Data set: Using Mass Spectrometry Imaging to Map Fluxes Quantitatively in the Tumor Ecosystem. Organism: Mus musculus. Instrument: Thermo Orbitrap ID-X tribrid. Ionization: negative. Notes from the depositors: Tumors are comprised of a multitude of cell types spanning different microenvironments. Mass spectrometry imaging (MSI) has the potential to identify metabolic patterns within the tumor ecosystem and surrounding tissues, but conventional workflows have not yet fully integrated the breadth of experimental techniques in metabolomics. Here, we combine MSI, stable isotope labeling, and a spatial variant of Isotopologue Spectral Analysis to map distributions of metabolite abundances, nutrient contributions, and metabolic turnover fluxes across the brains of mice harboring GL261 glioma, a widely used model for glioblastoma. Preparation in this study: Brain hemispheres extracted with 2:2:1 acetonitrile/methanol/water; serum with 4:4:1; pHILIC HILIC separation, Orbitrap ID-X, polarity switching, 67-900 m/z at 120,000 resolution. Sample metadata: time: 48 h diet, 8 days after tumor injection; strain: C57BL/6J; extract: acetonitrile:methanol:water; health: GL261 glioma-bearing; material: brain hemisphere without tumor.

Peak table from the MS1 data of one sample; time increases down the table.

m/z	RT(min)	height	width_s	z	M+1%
433.944	7.19	8.7e3	9	-	-
531.923	7.19	8.5e3	11	-	-
141.015	7.19	8.5e3	11	-	-
335.966	7.19	8.4e3	9	-	-
346.056	7.19	7.5e3	11	1	21
512.820	7.19	7.0e3	9	-	-
531.916	7.19	6.6e3	13	-	-
672.942	7.19	6.2e3	9	-	-
292.917	7.19	5.3e3	9	-	-
176.933	7.19	5.1e3	15	-	-
629.900	7.19	4.8e3	9	-	-
294.928	7.19	4.8e3	9	-	-
78.963	7.19	4.7e3	11	-	-
412.884	7.19	4.7e3	20	-	-
281.031	7.19	3.3e3	15	-	-
351.071	7.19	3.3e3	9	-	-
78.954	7.19	2.9e3	16	-	-
96.974	7.19	2.8e3	11	-	-
97.974	7.19	2.5e3	9	-	-
96.973	7.19	2.3e3	20	-	-
142.016	7.19	2.2e3	11	-	-
290.968	7.19	2.1e3	7	-	-
528.016	7.19	2.0e3	7	-	-
770.921	7.19	1.8e3	9	-	-
524.002	7.22	1.8e4	9	-	-
430.037	7.22	1.6e4	7	-	-
429.034	7.22	1.4e4	9	-	-
174.957	7.22	1.2e4	17	-	-
173.495	7.22	9.7e3	28	-	-
529.019	7.22	7.8e3	11	1	23
434.051	7.22	7.1e3	9	1	36
529.013	7.22	6.7e3	13	-	-
134.047	7.22	6.3e3	13	-	-
621.979	7.22	5.2e3	9	-	-
130.999	7.22	4.6e3	9	-	-
78.962	7.22	4.3e3	15	-	-
610.794	7.22	3.3e3	13	-	-
351.074	7.22	3.3e3	15	-	-
78.976	7.22	2.9e3	9	-	-
665.022	7.22	2.4e3	9	-	-
527.012	7.22	2.3e3	7	-	-
626.996	7.22	2.2e3	7	-	-
198.893	7.22	2.0e3	22	-	-
653.846	7.22	1.9e3	11	-	-
457.890	7.22	1.8e3	13	-	-
178.940	7.22	1.8e3	15	-	-
427.023	7.25	8.3e3	13	-	-
523.996	7.25	7.0e3	15	-	-
322.045	7.25	6.4e3	5	-	-
414.848	7.25	5.4e3	9	-	-
336.069	7.25	4.2e3	13	-	-
326.989	7.25	2.4e3	9	-	-
117.010	7.28	1.2e4	9	-	-
161.045	7.28	5.6e3	11	-	-
333.059	7.28	3.0e3	11	-	-
194.901	7.28	2.5e3	22	-	-
78.964	7.28	2.5e3	13	-	-
174.947	7.32	1.7e4	13	-	-
334.881	7.32	1.7e4	9	-	-
112.985	7.32	8.8e3	7	-	-
135.029	7.32	8.2e3	7	-	-
333.061	7.32	5.6e3	7	-	-
93.019	7.32	2.8e3	9	-	-
234.001	7.32	2.0e3	15	-	-
163.025	7.35	3.2e4	5	1	7
185.076	7.35	3.2e4	5	-	-
116.007	7.35	1.6e4	5	-	-
179.052	7.35	1.3e4	7	-	-
314.881	7.35	8.1e3	20	-	-
282.046	7.35	6.9e3	9	-	-
281.042	7.35	6.3e3	7	-	-
197.895	7.35	6.0e3	24	-	-
229.012	7.35	5.6e3	13	-	-
198.918	7.35	5.3e3	11	-	-
280.039	7.35	4.4e3	7	-	-
74.991	7.35	3.4e3	17	-	-
283.048	7.35	2.9e3	9	-	-
167.066	7.35	2.5e3	13	-	-
71.014	7.35	2.4e3	13	-	-
296.870	7.35	2.1e3	9	-	-
161.045	7.38	3.5e4	9	1	8
174.957	7.38	3.1e4	19	-	-
156.946	7.38	2.5e4	46	-	-
324.074	7.38	1.9e4	9	-	-
115.004	7.38	1.3e4	13	-	-
323.071	7.38	1.3e4	7	-	-
87.009	7.38	1.3e4	13	-	-
359.119	7.38	1.3e4	11	-	-
225.062	7.38	1.2e4	11	-	-
239.077	7.38	1.1e4	9	-	-
101.024	7.38	1.1e4	31	-	-
91.031	7.38	9.7e3	20	-	-
283.053	7.38	8.3e3	9	-	-
285.019	7.38	8.1e3	9	-	-
75.009	7.38	7.8e3	11	-	-
216.929	7.38	7.4e3	22	-	-
125.024	7.38	7.0e3	11	-	-
96.960	7.38	7.0e3	13	-	-
363.020	7.38	6.6e3	7	-	-
320.076	7.38	6.6e3	9	-	-
